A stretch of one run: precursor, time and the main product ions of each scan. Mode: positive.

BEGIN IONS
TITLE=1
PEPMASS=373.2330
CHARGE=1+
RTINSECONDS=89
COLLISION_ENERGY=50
58.9726 40
59.0491 76
86.0966 100
96.9175 42
164.1750 36
175.1535 33
355.3719 34
END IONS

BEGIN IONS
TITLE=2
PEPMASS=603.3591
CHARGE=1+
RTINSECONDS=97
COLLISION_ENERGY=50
86.0963 100
173.5717 3
228.4171 35
245.1854 11
END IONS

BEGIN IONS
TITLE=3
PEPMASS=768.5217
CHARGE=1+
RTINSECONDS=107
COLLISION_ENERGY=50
86.0964 81
169.1344 16
183.1493 100
211.1438 86
229.1553 13
231.1713 21
247.9350 9
324.2285 11
371.3278 9
377.9326 8
441.3061 15
END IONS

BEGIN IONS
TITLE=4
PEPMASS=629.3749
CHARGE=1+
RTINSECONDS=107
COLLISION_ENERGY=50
69.0699 4
70.0653 4
86.0964 100
97.0287 3
132.1025 5
226.1080 5
245.1863 10
END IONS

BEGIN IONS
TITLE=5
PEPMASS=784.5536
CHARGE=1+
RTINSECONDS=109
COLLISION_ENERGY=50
86.0965 99
183.1497 100
211.1455 44
229.1551 32
308.7026 22
672.7532 29
676.6555 30
END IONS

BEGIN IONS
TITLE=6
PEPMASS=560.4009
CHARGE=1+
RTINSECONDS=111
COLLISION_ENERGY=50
70.0651 100
72.0810 88
86.0966 88
248.7416 44
END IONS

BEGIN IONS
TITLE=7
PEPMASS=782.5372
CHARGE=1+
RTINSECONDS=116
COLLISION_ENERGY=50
86.0963 47
183.1491 68
211.1441 28
229.1546 100
245.1869 10
342.2396 7
344.8282 4
397.9933 4
END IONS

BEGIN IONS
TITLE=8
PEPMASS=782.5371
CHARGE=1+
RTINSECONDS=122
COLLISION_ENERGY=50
86.0964 61
183.1493 61
211.1445 43
229.1544 100
242.7332 12
546.3350 12
END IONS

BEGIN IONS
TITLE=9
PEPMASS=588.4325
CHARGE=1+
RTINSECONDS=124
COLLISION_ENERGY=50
66.2664 7
70.0652 17
86.0964 53
101.2186 6
199.1811 15
228.4115 100
END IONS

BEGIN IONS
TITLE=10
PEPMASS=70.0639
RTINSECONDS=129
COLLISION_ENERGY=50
43.0541 1
68.0495 1
70.0650 100
END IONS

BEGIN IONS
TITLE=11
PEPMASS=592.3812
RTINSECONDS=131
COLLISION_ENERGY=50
70.0650 100
89.9303 63
156.8456 61
450.2797 62
END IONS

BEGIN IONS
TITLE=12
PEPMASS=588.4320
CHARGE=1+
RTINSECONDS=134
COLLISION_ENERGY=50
70.0650 18
86.0964 15
95.8328 5
152.7665 6
153.2089 6
228.2923 6
228.3914 7
228.4174 100
END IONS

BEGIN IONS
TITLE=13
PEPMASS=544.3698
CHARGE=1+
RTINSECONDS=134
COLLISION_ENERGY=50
70.0650 100
86.0965 28
228.4059 53
259.0248 14
END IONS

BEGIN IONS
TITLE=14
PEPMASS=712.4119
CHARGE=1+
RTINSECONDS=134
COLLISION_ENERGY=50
86.0964 74
183.1487 100
211.1452 31
211.9459 23
END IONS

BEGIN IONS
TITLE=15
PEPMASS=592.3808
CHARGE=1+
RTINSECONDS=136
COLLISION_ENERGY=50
65.0541 8
81.4831 9
91.2110 9
136.6139 9
162.7611 10
174.3975 10
228.3975 45
228.4294 100
305.6446 9
END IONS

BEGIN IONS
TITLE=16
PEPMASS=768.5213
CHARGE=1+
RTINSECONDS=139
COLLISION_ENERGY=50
86.0965 53
126.9319 9
183.1492 100
211.1445 35
215.1392 71
245.1840 9
398.2587 9
END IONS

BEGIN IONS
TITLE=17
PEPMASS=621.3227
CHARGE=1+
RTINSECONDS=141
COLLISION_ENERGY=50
75.9106 53
200.9966 64
251.1508 100
291.0943 52
308.0342 64
568.8303 63
END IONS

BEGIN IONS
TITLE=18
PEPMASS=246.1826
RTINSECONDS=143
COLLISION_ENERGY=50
86.0963 100
87.0996 63
END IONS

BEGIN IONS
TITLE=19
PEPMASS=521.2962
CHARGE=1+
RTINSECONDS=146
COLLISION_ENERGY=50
64.9565 57
86.0964 100
188.9926 57
262.2950 68
274.7437 68
END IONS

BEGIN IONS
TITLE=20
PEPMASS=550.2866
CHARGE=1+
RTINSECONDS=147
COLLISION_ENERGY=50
86.0965 100
159.8723 10
228.4172 88
END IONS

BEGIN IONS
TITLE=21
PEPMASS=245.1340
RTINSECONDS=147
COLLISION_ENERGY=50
86.0963 100
END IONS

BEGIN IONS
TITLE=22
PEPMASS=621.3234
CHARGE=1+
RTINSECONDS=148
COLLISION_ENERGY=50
67.8871 49
70.0654 53
93.9180 62
110.0712 88
222.0865 54
251.1524 100
384.0738 59
END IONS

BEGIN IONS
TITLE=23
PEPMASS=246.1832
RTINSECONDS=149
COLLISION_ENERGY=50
86.0963 100
87.0996 63
END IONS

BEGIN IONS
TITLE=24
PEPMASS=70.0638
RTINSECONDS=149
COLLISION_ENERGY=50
43.0542 1
68.0494 1
70.0650 100
END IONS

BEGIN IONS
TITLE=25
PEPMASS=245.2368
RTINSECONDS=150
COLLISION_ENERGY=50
69.0698 3
86.0963 100
END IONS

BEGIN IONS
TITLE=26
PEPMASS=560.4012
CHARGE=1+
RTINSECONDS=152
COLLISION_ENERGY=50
59.5203 8
70.0651 28
72.0807 17
152.0526 8
228.3962 32
228.4280 100
END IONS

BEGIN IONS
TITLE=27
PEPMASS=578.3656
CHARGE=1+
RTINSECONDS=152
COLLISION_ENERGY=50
70.0651 34
70.5846 15
86.0964 23
101.5999 15
105.2492 19
228.4170 100
321.5427 15
END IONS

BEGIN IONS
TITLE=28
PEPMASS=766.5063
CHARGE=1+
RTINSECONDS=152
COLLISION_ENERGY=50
86.0966 100
229.1563 67
252.1498 50
326.2082 82
444.2314 48
END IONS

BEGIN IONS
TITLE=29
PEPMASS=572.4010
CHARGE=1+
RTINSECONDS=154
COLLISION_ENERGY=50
70.0651 82
72.0807 51
86.0969 100
301.2401 38
END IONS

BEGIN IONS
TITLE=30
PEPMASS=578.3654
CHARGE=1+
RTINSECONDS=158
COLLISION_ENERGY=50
70.0648 11
71.4528 8
75.8265 8
86.0967 8
95.3291 11
199.4050 10
228.3997 70
228.4321 100
END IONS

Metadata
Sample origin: Escherichia coli
Acquired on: Thermo Orbitrap Exploris 240
Sample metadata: material: culture supernatant; strain: clinical isolate; dose: 4x MIC; time: 0 h
Dataset: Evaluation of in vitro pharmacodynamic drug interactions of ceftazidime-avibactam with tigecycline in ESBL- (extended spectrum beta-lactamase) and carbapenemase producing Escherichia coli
